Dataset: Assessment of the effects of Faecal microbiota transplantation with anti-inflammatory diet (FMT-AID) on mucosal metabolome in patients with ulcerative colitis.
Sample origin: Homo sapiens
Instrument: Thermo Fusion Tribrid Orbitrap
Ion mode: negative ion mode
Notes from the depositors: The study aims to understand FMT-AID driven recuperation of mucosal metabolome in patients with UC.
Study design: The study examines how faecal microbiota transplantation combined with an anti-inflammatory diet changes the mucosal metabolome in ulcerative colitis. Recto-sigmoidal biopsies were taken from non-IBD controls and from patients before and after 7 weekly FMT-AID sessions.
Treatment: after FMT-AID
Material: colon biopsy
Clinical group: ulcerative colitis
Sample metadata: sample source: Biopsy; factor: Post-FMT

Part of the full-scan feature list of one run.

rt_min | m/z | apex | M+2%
0.11 | 204.893 | 5.5e3 | -
0.11 | 106.019 | 5.5e3 | -
0.14 | 77.013 | 6.1e3 | -
0.14 | 194.046 | 5.2e3 | -
0.17 | 225.113 | 6.0e3 | -
0.17 | 138.860 | 6.0e3 | -
0.17 | 166.943 | 5.9e3 | -
0.20 | 248.078 | 7.9e3 | -
0.20 | 418.097 | 6.4e3 | -
0.20 | 237.062 | 6.3e3 | -
0.23 | 390.874 | 1.4e4 | -
0.23 | 171.932 | 8.9e3 | -
0.23 | 152.925 | 8.6e3 | -
0.23 | 159.103 | 7.1e3 | -
0.23 | 157.931 | 6.1e3 | -
0.26 | 90.994 | 3.5e4 | -
0.26 | 324.882 | 1.2e4 | -
0.26 | 257.857 | 1.1e4 | -
0.26 | 116.914 | 1.1e4 | -
0.26 | 130.936 | 9.4e3 | -
0.26 | 85.946 | 7.5e3 | -
0.26 | 147.947 | 5.9e3 | -
0.29 | 129.936 | 9.2e4 | -
0.29 | 163.897 | 3.0e4 | -
0.29 | 322.887 | 2.6e4 | -
0.29 | 174.926 | 1.7e4 | -
0.29 | 194.906 | 9.9e3 | -
0.29 | 387.834 | 9.4e3 | -
0.29 | 247.924 | 9.4e3 | -
0.29 | 241.900 | 8.6e3 | -
0.29 | 136.894 | 8.4e3 | -
0.29 | 385.874 | 7.7e3 | -
0.29 | 108.935 | 7.5e3 | -
0.29 | 193.932 | 6.9e3 | -
0.29 | 171.947 | 6.8e3 | -
0.29 | 75.016 | 6.8e3 | -
0.29 | 154.895 | 6.4e3 | -
0.29 | 75.010 | 5.6e3 | -
0.32 | 260.916 | 5.0e4 | -
0.32 | 309.857 | 3.9e4 | -
0.32 | 291.865 | 3.7e4 | -
0.32 | 275.919 | 3.2e4 | -
0.32 | 291.884 | 2.7e4 | -
0.32 | 198.885 | 2.1e4 | -
0.32 | 119.907 | 2.1e4 | -
0.32 | 424.818 | 1.9e4 | -
0.32 | 118.933 | 1.7e4 | -
0.32 | 136.892 | 1.0e4 | -
0.32 | 287.906 | 8.6e3 | -
0.32 | 306.859 | 7.7e3 | -
0.32 | 117.936 | 7.2e3 | -
0.32 | 439.889 | 7.1e3 | -
0.32 | 416.847 | 6.9e3 | -
0.32 | 182.900 | 6.7e3 | -
0.32 | 185.916 | 6.1e3 | -
0.32 | 96.962 | 6.0e3 | -
0.32 | 392.870 | 5.4e3 | -
0.35 | 352.854 | 6.9e4 | -
0.35 | 261.851 | 5.8e4 | -
0.35 | 184.916 | 4.3e4 | -
0.35 | 328.904 | 2.4e4 | -
0.35 | 377.844 | 1.4e4 | -
0.35 | 218.854 | 1.3e4 | -
0.35 | 350.858 | 1.1e4 | -
0.35 | 396.891 | 9.1e3 | -
0.35 | 286.912 | 8.2e3 | -
0.35 | 209.919 | 8.2e3 | -
0.35 | 406.813 | 6.7e3 | -
0.35 | 201.906 | 6.3e3 | -
0.35 | 152.996 | 5.7e3 | -
0.35 | 114.056 | 5.4e3 | -
0.35 | 150.916 | 5.3e3 | -
0.38 | 114.934 | 9.2e4 | -
0.38 | 241.883 | 9.0e4 | -
0.38 | 91.013 | 4.3e4 | -
0.38 | 375.878 | 2.0e4 | -
0.38 | 311.852 | 1.6e4 | -
0.38 | 116.943 | 1.3e4 | -
0.38 | 421.884 | 1.1e4 | -
0.38 | 324.859 | 1.1e4 | -
0.38 | 90.998 | 9.0e3 | -
0.38 | 443.866 | 8.7e3 | -
0.38 | 385.868 | 8.2e3 | -
0.38 | 259.856 | 7.3e3 | -
0.38 | 377.858 | 7.2e3 | -
0.38 | 262.851 | 7.1e3 | -
0.38 | 183.913 | 6.7e3 | -
0.38 | 256.846 | 6.3e3 | -
0.38 | 137.036 | 5.9e3 | -
0.38 | 361.926 | 5.9e3 | -
0.38 | 191.936 | 5.1e3 | -
0.41 | 118.927 | 5.1e4 | -
0.41 | 353.896 | 4.8e4 | -
0.41 | 99.926 | 4.7e4 | -
0.41 | 371.901 | 4.2e4 | -
0.41 | 307.891 | 3.6e4 | -
0.41 | 90.993 | 3.4e4 | -
0.41 | 356.831 | 3.3e4 | -
0.41 | 420.841 | 2.6e4 | -
0.41 | 311.834 | 2.1e4 | -
0.41 | 329.839 | 1.9e4 | -
0.41 | 143.935 | 1.3e4 | -
0.41 | 161.936 | 1.2e4 | -
0.41 | 112.051 | 6.8e3 | -
0.41 | 239.887 | 6.8e3 | -
0.41 | 162.049 | 6.3e3 | -
0.41 | 174.887 | 5.9e3 | -
0.41 | 183.066 | 5.7e3 | -
0.41 | 189.889 | 5.5e3 | -
0.44 | 134.895 | 3.8e4 | -
0.44 | 159.939 | 2.7e4 | -
0.44 | 208.935 | 2.4e4 | -
0.44 | 145.923 | 2.2e4 | -
0.44 | 187.889 | 7.3e3 | -
0.44 | 112.004 | 7.1e3 | -
0.47 | 225.897 | 9.8e4 | -
0.47 | 197.902 | 5.4e4 | -
0.47 | 365.884 | 4.4e4 | -
0.47 | 275.880 | 4.4e4 | -
0.47 | 246.887 | 3.8e4 | -
0.47 | 229.874 | 3.8e4 | -
0.47 | 90.994 | 3.0e4 | -
0.47 | 135.902 | 2.4e4 | -
0.47 | 116.921 | 2.3e4 | -
0.47 | 231.871 | 1.2e4 | -
0.47 | 142.929 | 9.5e3 | -
0.47 | 219.845 | 7.5e3 | -
0.50 | 114.989 | 5.4e4 | -
0.50 | 470.904 | 5.1e4 | -
0.50 | 264.927 | 3.3e4 | -
0.50 | 101.934 | 2.6e4 | -
0.52 | 206.973 | 9.5e4 | -
0.55 | 173.007 | 9.6e4 | -
0.55 | 326.901 | 3.5e4 | -
0.55 | 254.917 | 2.7e4 | -
0.58 | 213.086 | 9.9e4 | -
0.58 | 157.012 | 7.7e4 | -
0.58 | 91.006 | 2.1e4 | -
0.61 | 129.963 | 6.1e4 | -
0.61 | 91.005 | 2.7e4 | -
0.64 | 131.082 | 9.6e4 | -
0.67 | 236.078 | 7.4e4 | -
0.70 | 284.045 | 7.3e4 | -
0.73 | 85.029 | 9.1e4 | -
0.73 | 161.936 | 8.8e4 | -
0.73 | 139.001 | 7.8e4 | -
0.73 | 216.020 | 7.1e4 | -
0.73 | 305.030 | 7.0e4 | -
0.73 | 173.539 | 6.0e4 | -
0.73 | 115.021 | 5.4e4 | -
0.76 | 274.141 | 3.1e4 | -
0.79 | 314.993 | 9.4e4 | -
0.79 | 99.009 | 9.3e4 | -
0.79 | 195.817 | 8.3e4 | -
0.79 | 296.983 | 8.0e4 | -
0.79 | 364.985 | 7.8e4 | -
0.79 | 233.007 | 7.1e4 | -
0.79 | 331.055 | 6.8e4 | -
0.79 | 159.011 | 6.7e4 | -
0.79 | 320.110 | 6.2e4 | -
0.79 | 300.909 | 5.6e4 | -
0.79 | 98.984 | 5.3e4 | -
0.79 | 358.066 | 5.2e4 | -
0.79 | 455.081 | 4.9e4 | -
0.79 | 388.076 | 4.7e4 | -
0.79 | 306.084 | 4.4e4 | -
0.79 | 195.841 | 4.1e4 | -
0.79 | 83.014 | 3.6e4 | -
0.79 | 95.990 | 3.2e4 | -
0.82 | 98.974 | 9.1e4 | -
0.82 | 149.045 | 5.7e4 | -
0.82 | 258.039 | 5.3e4 | -
0.82 | 96.968 | 5.2e4 | -
0.82 | 176.837 | 5.0e4 | -
0.82 | 496.864 | 5.0e4 | -
0.82 | 209.067 | 4.9e4 | -
0.82 | 396.115 | 4.0e4 | -
0.82 | 194.941 | 4.0e4 | -
0.82 | 267.072 | 3.9e4 | -
0.82 | 440.048 | 3.7e4 | -
0.82 | 202.932 | 3.4e4 | -
0.82 | 259.030 | 2.3e4 | -
0.85 | 342.071 | 9.3e4 | -
0.85 | 549.168 | 8.0e4 | -
0.85 | 273.038 | 7.1e4 | -
0.85 | 344.076 | 6.2e4 | -
0.85 | 345.071 | 5.2e4 | -
0.85 | 241.012 | 5.1e4 | -
0.85 | 194.916 | 3.8e4 | -
0.85 | 194.952 | 3.8e4 | -
0.85 | 178.940 | 3.5e4 | -
0.85 | 161.063 | 3.2e4 | -
0.85 | 365.049 | 2.9e4 | -
0.85 | 443.812 | 2.7e4 | -
0.87 | 451.050 | 7.8e4 | -
0.87 | 291.013 | 6.5e4 | -
0.87 | 96.980 | 5.8e4 | -
0.87 | 294.928 | 4.2e4 | -
0.87 | 371.015 | 4.0e4 | -
0.87 | 426.058 | 3.7e4 | -
